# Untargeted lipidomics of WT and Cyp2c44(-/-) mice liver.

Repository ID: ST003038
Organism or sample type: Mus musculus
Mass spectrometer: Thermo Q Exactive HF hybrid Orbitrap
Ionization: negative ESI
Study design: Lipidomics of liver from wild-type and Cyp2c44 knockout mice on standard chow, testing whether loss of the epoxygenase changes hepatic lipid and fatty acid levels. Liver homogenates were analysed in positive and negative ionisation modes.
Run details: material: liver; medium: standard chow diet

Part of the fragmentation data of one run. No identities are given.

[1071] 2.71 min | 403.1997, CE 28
59.014	53
61.988	37
97.066	43
99.926	100
100.933	39
112.986	87
115.921	36
124.008	34
300.980	34
403.198	44

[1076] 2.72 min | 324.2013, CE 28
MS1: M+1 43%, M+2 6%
237.169	100
283.154	11
306.215	17
324.198	89

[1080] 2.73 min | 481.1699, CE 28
61.988	23
68.995	43
82.939	8
112.986	100
116.929	11
124.977	9
217.261	10
240.016	8
314.703	8

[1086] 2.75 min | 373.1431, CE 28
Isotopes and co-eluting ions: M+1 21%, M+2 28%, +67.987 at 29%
57.035	95
59.014	56
61.988	61
80.974	46
87.009	64
112.986	100
116.929	46
247.169	70
300.961	52
373.143	83

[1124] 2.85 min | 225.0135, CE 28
68.995	35
112.986	100
181.124	6
181.160	5
215.933	5

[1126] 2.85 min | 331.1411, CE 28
54.910	40
57.035	46
59.014	71
87.009	66
99.045	100
112.985	89
217.274	83

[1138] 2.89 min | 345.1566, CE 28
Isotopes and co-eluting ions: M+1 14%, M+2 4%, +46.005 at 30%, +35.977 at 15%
57.035	32
59.014	42
87.009	46
99.046	28
112.986	35
116.928	22
217.266	30
299.153	23
300.968	28
345.159	100

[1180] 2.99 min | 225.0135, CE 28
68.995	28
112.986	100
137.098	6
207.102	4

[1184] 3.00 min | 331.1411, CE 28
57.035	53
59.014	86
73.029	51
87.009	62
99.046	100
112.986	84
143.072	43
177.219	46
300.977	53
331.140	91

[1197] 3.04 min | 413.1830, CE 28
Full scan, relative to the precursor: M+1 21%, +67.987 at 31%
57.035	40
59.014	50
68.995	30
95.051	41
99.926	47
100.934	42
111.082	50
112.986	100
127.087	35
300.962	68

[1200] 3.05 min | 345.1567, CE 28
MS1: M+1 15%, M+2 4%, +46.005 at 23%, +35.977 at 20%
57.035	26
87.009	31
112.986	49
116.929	21
143.072	25
169.076	19
217.268	33
221.129	17
299.152	23
345.157	100

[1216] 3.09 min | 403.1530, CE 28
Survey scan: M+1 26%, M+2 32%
57.035	43
59.014	42
61.988	39
68.995	43
87.009	88
99.926	49
112.986	100
175.803	42
217.273	50
403.150	52

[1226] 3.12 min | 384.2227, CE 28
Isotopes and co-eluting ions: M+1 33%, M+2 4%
59.014	2
68.995	2
79.957	3
99.926	3
112.986	4
116.929	2
124.007	2
163.977	1
260.317	1
384.223	100

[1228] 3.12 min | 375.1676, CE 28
57.035	57
59.014	46
68.995	49
87.009	100
89.915	45
99.926	48
300.947	55
329.160	75
329.256	47
375.167	62

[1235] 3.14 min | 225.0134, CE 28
68.995	30
112.986	100
181.123	4

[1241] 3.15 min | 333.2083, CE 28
57.035	38
71.050	38
87.008	35
95.051	33
112.986	40
212.890	38
215.062	100
287.116	70
300.971	55

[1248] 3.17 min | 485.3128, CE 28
61.988	14
68.995	20
83.981	16
87.009	21
112.986	100
122.840	16
122.908	13
300.961	23
439.309	23
482.720	16

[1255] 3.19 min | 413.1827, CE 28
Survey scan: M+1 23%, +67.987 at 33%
59.014	26
68.995	52
73.029	27
87.009	31
99.926	28
112.986	100
116.929	30
153.199	26
300.969	49
413.180	55

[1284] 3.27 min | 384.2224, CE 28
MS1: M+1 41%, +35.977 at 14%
99.926	6
112.986	11
214.160	9
300.962	8
310.249	4
322.283	9
358.183	5
365.270	5
366.273	5
384.222	100

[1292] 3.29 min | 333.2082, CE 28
59.007	26
61.988	37
71.049	28
85.029	100
87.009	54
112.986	49
129.025	37
250.818	33
287.114	70
300.961	35

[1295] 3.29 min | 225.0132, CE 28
68.995	30
87.009	4
112.986	100
137.097	6

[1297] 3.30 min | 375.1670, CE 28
87.009	100
112.986	59
113.061	58
143.072	75
193.053	45
201.864	44
217.275	58
300.964	62
329.163	94
375.169	79

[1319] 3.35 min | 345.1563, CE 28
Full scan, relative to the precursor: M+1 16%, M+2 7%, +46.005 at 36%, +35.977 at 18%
57.035	30
59.014	31
87.009	47
97.067	20
112.986	47
113.061	18
158.943	17
218.055	27
299.151	21
345.154	100

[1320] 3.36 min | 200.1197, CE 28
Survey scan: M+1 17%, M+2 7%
57.035	3
59.014	4
87.009	12
99.926	12
116.929	10
139.113	7
170.072	6
200.119	100

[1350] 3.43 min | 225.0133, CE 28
68.995	27
71.049	4
112.986	100
137.097	6
181.124	5

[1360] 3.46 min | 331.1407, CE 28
59.014	98
87.009	74
99.045	81
112.986	100
140.896	44
143.072	45
171.104	57
267.122	42
300.973	38
331.138	58

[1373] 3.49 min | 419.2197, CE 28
57.035	100
60.914	49
61.988	84
87.009	57
88.091	63
97.066	57
99.045	55
112.986	60
146.928	50
211.146	49

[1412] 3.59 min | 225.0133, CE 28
68.995	32
112.986	100
137.098	5
213.894	6

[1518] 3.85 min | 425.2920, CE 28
57.035	37
59.014	65
68.995	39
73.029	32
87.009	41
99.926	39
112.986	63
300.983	29
365.271	45
379.180	100

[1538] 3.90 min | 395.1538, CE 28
57.035	11
99.926	21
100.934	20
116.929	61
300.945	15
300.985	18
320.074	11
351.291	46
377.145	35
395.155	100

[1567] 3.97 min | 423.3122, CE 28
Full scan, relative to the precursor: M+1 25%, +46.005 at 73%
57.035	7
59.014	7
73.029	7
97.066	6
227.201	16
297.243	13
379.321	14
405.301	6
415.138	5
423.316	100

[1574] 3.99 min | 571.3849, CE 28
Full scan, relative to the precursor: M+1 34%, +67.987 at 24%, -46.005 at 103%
57.035	26
59.014	35
61.988	25
68.995	53
87.009	35
112.986	87
152.996	48
297.245	35
300.980	100
571.381	65

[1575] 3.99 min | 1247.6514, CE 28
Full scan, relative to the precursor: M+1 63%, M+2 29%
112.986	100
221.848	12
279.700	11
332.361	13
358.789	11
377.336	15
509.989	11
523.111	11
822.209	12
1161.328	14

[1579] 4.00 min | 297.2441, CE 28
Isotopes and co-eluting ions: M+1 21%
213.085	1
297.244	100

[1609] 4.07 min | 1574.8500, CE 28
214.049	7
283.243	20
300.941	7
300.982	12
327.234	36
524.279	100
525.280	5
1226.105	4

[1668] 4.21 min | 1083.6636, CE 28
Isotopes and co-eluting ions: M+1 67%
279.233	100
280.237	5
504.310	39
564.331	34

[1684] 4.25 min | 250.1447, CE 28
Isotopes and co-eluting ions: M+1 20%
57.902	1
85.869	1
250.145	100

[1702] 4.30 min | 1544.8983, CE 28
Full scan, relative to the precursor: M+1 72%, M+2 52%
117.928	11
215.543	27
303.234	69
305.773	13
327.234	30
392.078	12
492.426	12
500.280	61
524.279	100
1017.709	14

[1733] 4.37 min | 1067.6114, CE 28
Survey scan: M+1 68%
78.959	5
196.038	13
214.049	4
283.243	13
327.234	22
524.279	100
525.282	11

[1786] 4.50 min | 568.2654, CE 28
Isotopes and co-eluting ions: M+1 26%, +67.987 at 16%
78.959	13
196.038	25
280.237	30
281.239	20
282.243	16
300.982	15
303.234	96
500.279	100
507.319	25
568.262	18

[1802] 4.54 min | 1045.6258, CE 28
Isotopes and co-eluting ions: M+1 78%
212.956	16
241.218	26
279.233	27
300.973	9
329.250	70
466.295	15
504.310	20
526.295	100
527.298	6
564.330	14

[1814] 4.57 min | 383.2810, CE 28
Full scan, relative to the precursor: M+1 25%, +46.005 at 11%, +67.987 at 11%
87.009	9
112.986	11
213.145	9
213.169	21
300.950	14
309.242	15
347.259	20
355.284	9
365.267	17
383.277	100

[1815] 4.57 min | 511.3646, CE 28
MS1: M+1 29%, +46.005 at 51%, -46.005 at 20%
57.035	23
59.014	46
68.995	19
87.009	22
109.066	15
112.986	45
297.245	14
311.260	15
339.290	16
511.370	100

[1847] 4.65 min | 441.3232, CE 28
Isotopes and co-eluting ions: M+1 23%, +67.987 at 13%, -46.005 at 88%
57.035	11
59.014	22
68.995	16
87.009	19
108.989	11
112.986	35
168.956	10
297.245	10
351.289	14
441.319	100

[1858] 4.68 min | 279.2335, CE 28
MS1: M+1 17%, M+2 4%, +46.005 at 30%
74.893	1
279.233	100

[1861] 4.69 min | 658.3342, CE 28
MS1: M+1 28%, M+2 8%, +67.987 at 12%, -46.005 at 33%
61.988	8
68.995	8
112.986	100
300.981	4

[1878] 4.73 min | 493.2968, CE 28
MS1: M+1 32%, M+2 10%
57.035	6
61.988	4
113.061	4
215.955	4
245.118	4
272.105	5
273.113	10
341.177	27
342.183	5
493.294	100

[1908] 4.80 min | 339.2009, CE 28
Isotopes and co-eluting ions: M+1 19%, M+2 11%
83.050	1
183.012	3
213.078	1
213.104	2
295.230	1
295.265	1
297.242	1
300.967	1
321.245	1
339.201	100

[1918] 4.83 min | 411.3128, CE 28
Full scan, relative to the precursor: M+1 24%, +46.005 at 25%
59.014	83
87.009	73
112.986	60
213.004	100
213.028	58
300.955	57
349.312	55
365.305	73
375.293	62
393.299	75

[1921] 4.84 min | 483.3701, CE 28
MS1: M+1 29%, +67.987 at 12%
57.035	9
59.014	11
73.029	7
87.009	11
112.986	12
143.071	8
300.963	8
311.260	8
465.360	8
483.373	100

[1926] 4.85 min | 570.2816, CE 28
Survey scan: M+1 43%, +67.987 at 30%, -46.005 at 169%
61.988	12
112.986	11
214.048	4
300.949	5
305.249	100
306.252	7
502.294	41
570.280	10

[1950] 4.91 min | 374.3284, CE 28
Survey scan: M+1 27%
57.035	75
87.009	52
97.066	52
112.986	83
215.051	86
215.075	84
300.972	49
329.159	93
330.253	55
356.269	100

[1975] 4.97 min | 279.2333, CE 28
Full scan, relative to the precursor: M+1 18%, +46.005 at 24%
71.885	1
279.233	100

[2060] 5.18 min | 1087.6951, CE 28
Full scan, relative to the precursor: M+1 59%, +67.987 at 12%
281.249	100
282.252	6
506.325	37
566.346	36

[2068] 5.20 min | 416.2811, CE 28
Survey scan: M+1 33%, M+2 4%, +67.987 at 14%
83.094	19
87.009	33
213.175	30
213.196	100
246.721	21
300.943	26
300.977	42
312.662	20

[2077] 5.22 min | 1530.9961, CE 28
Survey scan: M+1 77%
224.070	9
255.233	100
256.236	4
480.310	68
540.331	52

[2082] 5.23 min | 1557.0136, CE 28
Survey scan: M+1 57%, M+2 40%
213.405	7
224.070	10
242.079	5
255.233	100
281.249	79
300.955	4
480.310	77
506.325	32
540.331	56
566.346	36

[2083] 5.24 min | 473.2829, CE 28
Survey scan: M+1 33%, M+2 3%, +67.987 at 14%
205.161	1
457.249	1
458.259	1
473.283	100

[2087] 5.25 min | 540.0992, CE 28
224.070	9
255.233	100
480.310	66

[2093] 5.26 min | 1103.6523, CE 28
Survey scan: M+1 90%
112.986	100
213.036	11
255.234	13
480.310	8
608.320	27

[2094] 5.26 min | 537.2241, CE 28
94.131	29
196.133	29
212.998	100
213.022	61
300.958	80
430.129	28
466.568	31
479.372	57
503.000	32
525.397	33

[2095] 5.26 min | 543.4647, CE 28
224.070	5
226.075	5
255.233	41
256.237	83
257.240	48
258.242	35
481.314	17
482.317	19
483.319	100
484.325	4

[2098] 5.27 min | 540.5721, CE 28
224.070	10
255.233	100
256.236	9
480.310	64
481.315	8

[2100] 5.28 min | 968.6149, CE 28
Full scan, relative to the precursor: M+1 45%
473.283	100
474.287	9

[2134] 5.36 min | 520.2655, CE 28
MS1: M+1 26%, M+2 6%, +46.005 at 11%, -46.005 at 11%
196.039	11
255.233	100
256.236	5
452.279	49
520.263	11

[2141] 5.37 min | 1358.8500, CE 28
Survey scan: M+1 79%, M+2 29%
196.037	6
255.233	97
300.962	9
452.279	100
453.283	8

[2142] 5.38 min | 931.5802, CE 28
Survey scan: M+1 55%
196.038	6
214.049	5
255.233	66
256.236	5
281.249	100
282.251	6
452.279	52
453.280	5
478.294	63
479.296	6

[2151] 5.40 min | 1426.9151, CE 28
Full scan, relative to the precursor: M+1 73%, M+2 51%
196.037	8
255.233	100
256.236	4
452.279	79
973.628	19

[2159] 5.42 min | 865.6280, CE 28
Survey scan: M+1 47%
196.038	10
255.233	100
256.237	6
452.279	79
453.282	8

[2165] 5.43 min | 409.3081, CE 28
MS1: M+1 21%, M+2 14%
59.014	17
127.052	90
128.036	16
145.062	100
280.265	17
293.284	12
337.276	15
347.307	86
365.342	23
367.323	32

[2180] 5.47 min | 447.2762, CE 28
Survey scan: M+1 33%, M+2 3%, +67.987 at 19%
57.035	48
87.009	68
112.986	40
164.072	70
169.070	30
194.214	29
225.008	100
235.808	29
300.961	95
434.107	34

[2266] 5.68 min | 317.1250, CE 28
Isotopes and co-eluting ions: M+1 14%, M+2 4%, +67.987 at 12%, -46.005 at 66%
57.035	72
59.014	58
87.009	100
87.045	22
99.045	81
112.986	30
143.072	33
271.119	62
300.958	51
317.128	94

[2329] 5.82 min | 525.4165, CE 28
59.014	4
78.959	28
87.009	4
152.996	100
154.000	16
437.268	5
438.272	28
466.332	10
525.416	34

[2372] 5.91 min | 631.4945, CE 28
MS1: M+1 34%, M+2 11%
277.218	100
278.221	7

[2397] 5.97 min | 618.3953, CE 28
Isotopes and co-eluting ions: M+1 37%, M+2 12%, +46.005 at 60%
57.976	12
61.988	11
98.007	18
124.010	72
125.018	63
140.005	41
141.013	29
259.091	31
275.086	100
303.081	19

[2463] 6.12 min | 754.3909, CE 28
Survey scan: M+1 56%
99.926	54
100.934	44
115.921	23
116.929	24
283.268	16
327.234	27
409.149	5
426.302	7
427.159	100
428.161	12

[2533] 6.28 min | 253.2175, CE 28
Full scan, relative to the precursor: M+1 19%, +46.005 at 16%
253.154	1
253.218	100
253.298	1

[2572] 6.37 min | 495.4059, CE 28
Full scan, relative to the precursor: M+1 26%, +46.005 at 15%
57.035	5
433.407	5
437.364	100
438.368	9
459.386	4
477.395	13
495.403	85

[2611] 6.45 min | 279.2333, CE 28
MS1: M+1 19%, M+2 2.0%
212.936	1
279.233	100

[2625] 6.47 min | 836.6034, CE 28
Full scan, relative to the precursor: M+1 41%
78.959	14
140.013	6
152.996	9
196.038	13
255.234	24
279.234	8
281.250	30
283.265	100
284.268	9
480.311	83

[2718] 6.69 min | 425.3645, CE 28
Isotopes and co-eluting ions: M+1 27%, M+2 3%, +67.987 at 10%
59.014	3
87.009	3
139.040	2
321.318	1
363.365	22
364.371	2
381.336	4
407.355	30
408.361	4
425.367	100

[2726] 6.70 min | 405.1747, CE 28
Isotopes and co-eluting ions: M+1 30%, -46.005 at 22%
80.965	19
84.939	7
99.926	51
100.934	19
115.921	11
116.929	58
255.233	4
294.057	3
387.164	5
405.174	100

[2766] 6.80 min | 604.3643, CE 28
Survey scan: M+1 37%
61.988	100

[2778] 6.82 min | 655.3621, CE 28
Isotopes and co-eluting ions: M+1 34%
61.988	5
68.995	38
112.986	100
146.082	4
277.123	9

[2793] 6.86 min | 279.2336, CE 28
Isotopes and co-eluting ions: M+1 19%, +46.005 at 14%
213.180	1
279.233	100

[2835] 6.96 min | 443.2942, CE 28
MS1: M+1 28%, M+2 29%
57.035	34
59.014	88
61.988	33
67.911	36
73.029	55
87.009	67
97.066	38
112.986	100
143.072	42
300.979	79

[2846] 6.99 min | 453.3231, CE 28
59.014	8
213.957	4
255.233	9
391.396	66
392.398	4
435.385	100
436.389	7

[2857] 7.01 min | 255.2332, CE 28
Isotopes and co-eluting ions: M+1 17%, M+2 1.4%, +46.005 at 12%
255.152	1
255.233	100
255.297	1

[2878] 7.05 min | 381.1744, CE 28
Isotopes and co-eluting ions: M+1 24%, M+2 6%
84.939	7
99.926	19
100.934	11
115.921	6
116.929	49
337.186	4
369.175	3
381.175	100

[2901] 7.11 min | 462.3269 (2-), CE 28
106.981	1
115.579	1
115.589	1
124.008	2
152.003	1
300.950	1
395.230	1
419.355	1
430.145	1
462.326	100

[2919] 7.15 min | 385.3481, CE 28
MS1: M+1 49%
84.021	78
87.009	100
223.008	95

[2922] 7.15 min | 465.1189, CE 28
96.960	100

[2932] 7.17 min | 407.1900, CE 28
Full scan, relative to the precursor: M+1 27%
84.939	7
99.926	34
100.934	15
115.921	8
116.929	51
139.040	8
345.189	3
363.307	3
389.179	4
407.190	100

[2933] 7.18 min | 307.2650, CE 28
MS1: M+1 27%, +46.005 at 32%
307.158	1
307.265	100
307.349	1

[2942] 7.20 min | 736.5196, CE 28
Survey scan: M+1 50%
184.124	1
736.521	100

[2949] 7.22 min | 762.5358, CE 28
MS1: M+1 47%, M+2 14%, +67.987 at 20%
59.014	1
78.959	1
87.009	1
214.187	1
255.234	3
279.235	1
281.249	1
300.977	1
327.233	1
762.536	100

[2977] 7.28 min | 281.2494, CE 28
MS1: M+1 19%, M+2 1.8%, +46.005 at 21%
281.148	1
281.178	1
281.249	100
281.324	1

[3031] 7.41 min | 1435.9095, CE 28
142.032	6
266.931	5
283.243	14
314.373	4
327.233	16
708.426	4
781.291	4
865.330	5
865.503	100
866.505	12

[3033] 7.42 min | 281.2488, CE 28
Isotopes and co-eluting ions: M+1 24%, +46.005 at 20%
281.178	1
281.249	100
281.324	1

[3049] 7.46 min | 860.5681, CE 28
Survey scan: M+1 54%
78.959	6
140.012	6
281.249	48
347.260	100
348.263	9
365.270	16
800.547	4
826.562	52
827.564	11
860.566	9
